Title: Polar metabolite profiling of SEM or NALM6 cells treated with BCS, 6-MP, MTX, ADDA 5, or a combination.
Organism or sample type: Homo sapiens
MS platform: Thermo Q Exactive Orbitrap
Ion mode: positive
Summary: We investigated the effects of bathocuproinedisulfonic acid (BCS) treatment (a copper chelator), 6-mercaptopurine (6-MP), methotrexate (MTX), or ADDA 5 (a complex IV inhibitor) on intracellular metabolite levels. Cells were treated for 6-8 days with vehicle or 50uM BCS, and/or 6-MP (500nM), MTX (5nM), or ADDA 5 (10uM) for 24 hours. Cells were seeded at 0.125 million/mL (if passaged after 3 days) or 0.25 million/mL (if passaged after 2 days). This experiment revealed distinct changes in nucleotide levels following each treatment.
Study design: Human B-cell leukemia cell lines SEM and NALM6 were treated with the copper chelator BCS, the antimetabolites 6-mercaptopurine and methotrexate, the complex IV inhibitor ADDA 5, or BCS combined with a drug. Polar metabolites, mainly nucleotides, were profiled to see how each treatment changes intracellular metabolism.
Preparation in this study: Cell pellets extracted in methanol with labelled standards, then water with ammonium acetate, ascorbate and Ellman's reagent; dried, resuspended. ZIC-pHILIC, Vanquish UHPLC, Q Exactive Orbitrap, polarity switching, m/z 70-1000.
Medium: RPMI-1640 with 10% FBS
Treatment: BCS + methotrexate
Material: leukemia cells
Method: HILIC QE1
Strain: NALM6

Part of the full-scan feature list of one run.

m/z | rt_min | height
277.082 | 2.59 | 3.4e5
235.107 | 2.59 | 3.3e5
233.103 | 2.59 | 3.2e5
214.107 | 2.59 | 3.2e5
289.129 | 2.59 | 3.1e5
356.167 | 2.59 | 3.1e5
476.076 | 2.59 | 3.0e5
448.232 | 2.59 | 2.9e5
199.071 | 2.59 | 2.9e5
159.157 | 2.59 | 2.8e5
293.113 | 2.59 | 2.8e5
162.055 | 2.59 | 2.7e5
356.036 | 2.59 | 2.7e5
325.067 | 2.59 | 2.7e5
147.091 | 2.59 | 2.7e5
800.613 | 2.59 | 2.2e5
820.619 | 2.59 | 1.9e5
167.023 | 2.62 | 6.1e5
340.144 | 2.62 | 6.0e5
150.127 | 2.62 | 2.7e5
172.152 | 2.62 | 2.4e5
217.081 | 2.65 | 8.3e5
722.509 | 2.67 | 4.0e5
428.384 | 2.67 | 3.8e5
192.076 | 2.67 | 3.1e5
359.371 | 2.67 | 2.7e5
138.055 | 2.70 | 9.6e5
167.091 | 2.70 | 7.0e5
444.379 | 2.70 | 6.7e5
475.074 | 2.70 | 6.7e5
160.075 | 2.70 | 5.9e5
127.086 | 2.70 | 5.7e5
104.070 | 2.70 | 4.5e5
437.166 | 2.70 | 4.3e5
525.099 | 2.70 | 3.7e5
548.228 | 2.70 | 2.8e5
546.078 | 2.70 | 2.3e5
742.572 | 2.70 | 1.9e5
151.050 | 2.73 | 8.5e5
107.060 | 2.73 | 6.1e5
181.026 | 2.73 | 4.6e5
119.085 | 2.73 | 3.8e5
130.086 | 2.75 | 8.5e5
89.060 | 2.75 | 4.5e5
127.050 | 2.75 | 2.9e5
208.071 | 2.75 | 2.8e5
188.128 | 2.75 | 2.8e5
569.040 | 2.75 | 2.6e5
211.169 | 2.75 | 2.4e5
173.078 | 2.75 | 2.4e5
123.091 | 2.75 | 1.9e5
85.076 | 2.81 | 6.9e5
352.059 | 2.81 | 3.6e5
283.092 | 2.83 | 9.6e5
351.064 | 2.83 | 7.4e5
156.076 | 2.83 | 6.5e5
154.097 | 2.83 | 6.3e5
101.071 | 2.83 | 5.5e5
328.110 | 2.83 | 4.9e5
297.134 | 2.83 | 4.9e5
307.038 | 2.83 | 4.6e5
323.033 | 2.83 | 4.4e5
109.076 | 2.83 | 4.1e5
352.320 | 2.83 | 4.0e5
237.086 | 2.83 | 3.9e5
397.088 | 2.83 | 3.9e5
238.089 | 2.83 | 3.8e5
363.166 | 2.83 | 3.7e5
350.157 | 2.83 | 3.6e5
205.058 | 2.83 | 3.5e5
338.157 | 2.83 | 3.2e5
277.129 | 2.83 | 3.1e5
74.060 | 2.83 | 2.3e5
367.059 | 2.83 | 2.3e5
170.044 | 2.86 | 9.5e5
208.154 | 2.86 | 6.5e5
219.124 | 2.86 | 3.5e5
158.081 | 2.86 | 3.4e5
281.076 | 2.86 | 2.8e5
110.060 | 2.86 | 2.7e5
355.980 | 2.86 | 2.3e5
253.118 | 2.86 | 1.9e5
188.055 | 2.89 | 6.5e5
182.092 | 2.89 | 5.3e5
278.074 | 2.89 | 5.1e5
139.123 | 2.89 | 4.6e5
206.066 | 2.89 | 3.8e5
203.081 | 2.89 | 3.3e5
631.079 | 2.89 | 2.7e5
364.059 | 2.89 | 2.5e5
193.158 | 2.89 | 2.0e5
299.087 | 2.91 | 8.5e5
451.026 | 2.91 | 6.4e5
247.088 | 2.91 | 5.5e5
324.064 | 2.91 | 5.4e5
506.256 | 2.91 | 5.2e5
472.915 | 2.91 | 5.1e5
281.113 | 2.91 | 4.8e5
226.070 | 2.91 | 4.7e5
164.082 | 2.91 | 3.7e5
461.358 | 2.91 | 3.6e5
155.076 | 2.91 | 3.2e5
203.175 | 2.91 | 3.2e5
393.090 | 2.91 | 2.7e5
180.065 | 2.91 | 2.7e5
244.088 | 2.91 | 2.5e5
314.341 | 2.91 | 2.3e5
312.126 | 2.91 | 2.3e5
148.087 | 2.91 | 2.3e5
465.075 | 2.91 | 2.2e5
147.091 | 2.91 | 2.1e5
178.159 | 2.91 | 1.9e5
371.108 | 2.94 | 9.3e5
220.071 | 2.94 | 8.9e5
411.096 | 2.94 | 7.8e5
190.061 | 2.94 | 6.0e5
280.129 | 2.94 | 5.8e5
311.123 | 2.94 | 5.5e5
209.092 | 2.94 | 4.5e5
659.074 | 2.94 | 4.5e5
207.124 | 2.94 | 4.4e5
255.097 | 2.94 | 4.3e5
219.056 | 2.94 | 4.2e5
178.122 | 2.94 | 3.7e5
134.081 | 2.94 | 3.4e5
324.118 | 2.94 | 2.8e5
283.055 | 2.94 | 2.8e5
386.162 | 2.94 | 2.8e5
282.116 | 2.94 | 2.8e5
223.071 | 2.94 | 2.7e5
263.102 | 2.94 | 2.4e5
748.614 | 2.94 | 2.1e5
244.190 | 2.97 | 8.7e5
721.506 | 2.97 | 7.1e5
518.256 | 2.97 | 7.0e5
239.102 | 2.97 | 5.9e5
438.220 | 2.97 | 5.2e5
435.219 | 2.97 | 4.9e5
461.206 | 2.97 | 4.7e5
296.123 | 2.97 | 4.4e5
96.044 | 2.97 | 3.9e5
522.251 | 2.97 | 2.6e5
410.373 | 2.97 | 2.5e5
336.326 | 2.97 | 2.5e5
200.091 | 2.97 | 2.2e5
282.108 | 2.97 | 2.2e5
436.080 | 2.97 | 2.0e5
152.081 | 2.99 | 8.1e5
154.061 | 2.99 | 7.7e5
498.879 | 2.99 | 7.6e5
468.107 | 2.99 | 4.8e5
369.092 | 2.99 | 4.4e5
299.123 | 2.99 | 4.3e5
349.096 | 2.99 | 3.8e5
298.139 | 2.99 | 3.6e5
329.133 | 2.99 | 3.6e5
210.087 | 2.99 | 3.4e5
226.118 | 2.99 | 3.3e5
204.123 | 2.99 | 3.2e5
289.102 | 2.99 | 3.2e5
215.074 | 2.99 | 2.9e5
227.183 | 2.99 | 2.9e5
241.150 | 2.99 | 2.7e5
254.063 | 2.99 | 2.5e5
253.081 | 3.02 | 7.6e5
196.108 | 3.02 | 7.4e5
394.124 | 3.02 | 6.7e5
294.108 | 3.02 | 6.1e5
910.848 | 3.02 | 5.2e5
239.138 | 3.02 | 3.9e5
270.115 | 3.02 | 3.8e5
894.850 | 3.02 | 3.7e5
900.858 | 3.02 | 3.5e5
404.052 | 3.02 | 3.3e5
365.093 | 3.02 | 3.1e5
180.113 | 3.02 | 2.7e5
147.080 | 3.02 | 2.5e5
412.389 | 3.02 | 2.5e5
80.020 | 3.05 | 8.2e5
120.047 | 3.05 | 6.6e5
308.124 | 3.05 | 3.2e5
440.943 | 3.05 | 2.8e5
200.055 | 3.07 | 8.6e5
446.111 | 3.07 | 7.4e5
194.092 | 3.07 | 7.3e5
120.065 | 3.07 | 7.3e5
471.035 | 3.07 | 5.7e5
255.108 | 3.07 | 5.1e5
268.092 | 3.07 | 4.6e5
492.013 | 3.07 | 4.5e5
396.139 | 3.07 | 4.0e5
352.113 | 3.07 | 3.9e5
254.084 | 3.07 | 3.7e5
226.082 | 3.07 | 3.7e5
522.027 | 3.07 | 3.4e5
354.074 | 3.07 | 3.2e5
487.004 | 3.07 | 3.1e5
664.456 | 3.07 | 3.0e5
295.032 | 3.07 | 2.9e5
384.140 | 3.07 | 2.6e5
